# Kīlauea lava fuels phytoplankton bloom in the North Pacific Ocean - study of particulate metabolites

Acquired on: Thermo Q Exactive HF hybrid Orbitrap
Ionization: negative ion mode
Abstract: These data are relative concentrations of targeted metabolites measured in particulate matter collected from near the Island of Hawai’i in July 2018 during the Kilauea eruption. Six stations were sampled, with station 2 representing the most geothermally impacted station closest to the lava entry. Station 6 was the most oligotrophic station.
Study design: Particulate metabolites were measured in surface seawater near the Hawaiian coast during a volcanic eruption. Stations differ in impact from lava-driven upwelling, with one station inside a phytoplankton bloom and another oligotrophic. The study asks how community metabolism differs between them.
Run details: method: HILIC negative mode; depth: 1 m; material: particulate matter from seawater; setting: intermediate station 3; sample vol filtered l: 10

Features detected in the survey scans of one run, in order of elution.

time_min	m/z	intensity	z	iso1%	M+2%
1.94	325.186	9.0e4	-	-	-
1.94	96.008	7.8e4	-	-	-
1.94	281.249	5.6e4	-	-	-
1.95	276.911	1.5e5	-	-	-
1.95	419.078	1.3e5	-	-	-
1.95	277.156	8.6e4	-	-	-
1.97	83.024	3.4e5	-	-	-
1.97	227.809	1.3e5	-	-	-
1.97	185.118	1.3e5	-	-	-
1.97	152.035	8.5e4	-	-	-
1.97	212.872	7.7e4	-	-	-
1.97	338.910	6.3e4	-	-	-
1.98	562.875	1.0e5	-	-	-
1.98	86.024	9.5e4	-	-	-
1.98	238.109	9.4e4	-	-	-
1.98	60.979	8.9e4	-	-	-
1.98	399.203	8.6e4	-	-	-
2.00	243.172	1.3e5	-	-	-
2.00	280.265	1.2e5	-	-	-
2.00	146.024	6.4e4	-	-	-
2.03	185.027	3.1e5	-	-	-
2.03	201.149	2.2e5	-	-	-
2.03	235.954	6.9e4	-	-	-
2.03	240.144	6.1e4	-	-	-
2.03	174.954	5.0e4	-	-	-
2.06	60.974	1.1e5	-	-	-
2.08	112.985	1.3e5	-	-	-
2.08	213.113	7.4e4	-	-	-
2.08	124.990	5.8e4	-	-	-
2.11	171.102	3.4e5	-	-	-
2.11	145.086	1.9e5	-	-	-
2.11	346.872	8.3e4	-	-	-
2.12	61.017	3.8e5	-	-	-
2.12	514.326	2.9e5	1	35	-
2.12	61.036	1.7e5	-	-	-
2.12	428.837	9.2e4	-	-	-
2.12	311.169	8.9e4	-	-	-
2.12	115.039	7.4e4	-	-	-
2.14	451.330	2.6e5	-	-	-
2.14	227.813	1.3e5	-	-	-
2.14	88.003	9.2e4	-	-	-
2.15	569.266	1.1e5	-	-	-
2.19	60.967	2.4e5	-	-	-
2.19	154.087	1.8e5	-	-	-
2.19	105.935	7.7e4	-	-	-
2.20	61.009	1.2e5	-	-	-
2.22	138.019	3.9e5	-	-	-
2.22	187.133	2.0e5	-	-	-
2.22	137.024	1.9e5	-	-	-
2.22	163.076	1.6e5	-	-	-
2.22	129.055	1.2e5	-	-	-
2.22	212.872	8.2e4	-	-	-
2.23	229.156	1.5e5	-	-	-
2.23	149.060	1.1e5	-	-	-
2.23	175.097	9.2e4	-	-	-
2.23	211.282	8.3e4	-	-	-
2.25	92.021	3.3e5	-	-	-
2.25	297.135	3.0e5	-	-	-
2.25	183.102	1.7e5	-	-	-
2.25	199.097	1.6e5	-	-	-
2.25	60.974	1.3e5	-	-	-
2.25	226.108	1.2e5	-	-	-
2.25	281.249	8.1e4	-	-	-
2.26	171.011	3.5e5	-	-	-
2.26	93.000	2.4e5	-	-	-
2.26	225.161	2.2e5	-	-	-
2.26	82.953	1.1e5	-	-	-
2.26	170.082	9.5e4	-	-	-
2.26	300.193	7.2e4	-	-	-
2.28	360.240	1.9e5	-	-	-
2.29	173.118	3.7e5	-	-	-
2.29	157.086	2.8e5	-	-	-
2.29	135.044	2.7e5	-	-	-
2.29	169.086	2.2e5	-	-	-
2.29	299.150	1.6e5	-	-	-
2.29	371.230	1.1e5	-	-	-
2.29	411.090	8.4e4	-	-	-
2.29	215.092	8.4e4	-	-	-
2.31	261.135	2.5e5	-	-	-
2.31	140.071	1.4e5	-	-	-
2.31	309.102	1.1e5	-	-	-
2.31	151.039	8.7e4	-	-	-
2.31	238.109	7.7e4	-	-	-
2.31	96.984	6.2e4	-	-	-
2.33	447.109	3.1e5	1	26	-
2.34	234.872	1.5e5	-	-	-
2.34	257.176	1.3e5	-	-	-
2.34	156.066	1.0e5	-	-	-
2.34	328.017	7.1e4	-	-	-
2.36	90.970	2.7e5	-	-	-
2.36	236.871	1.2e5	-	-	-
2.36	137.940	1.1e5	-	-	-
2.36	239.871	1.1e5	-	-	-
2.36	156.996	7.9e4	-	-	-
2.36	273.077	6.1e4	-	-	-
2.37	240.871	2.5e5	-	-	-
2.37	159.102	8.9e4	-	-	-
2.37	124.990	5.9e4	-	-	-
2.39	61.017	3.3e5	-	-	-
2.39	164.035	1.2e5	-	-	-
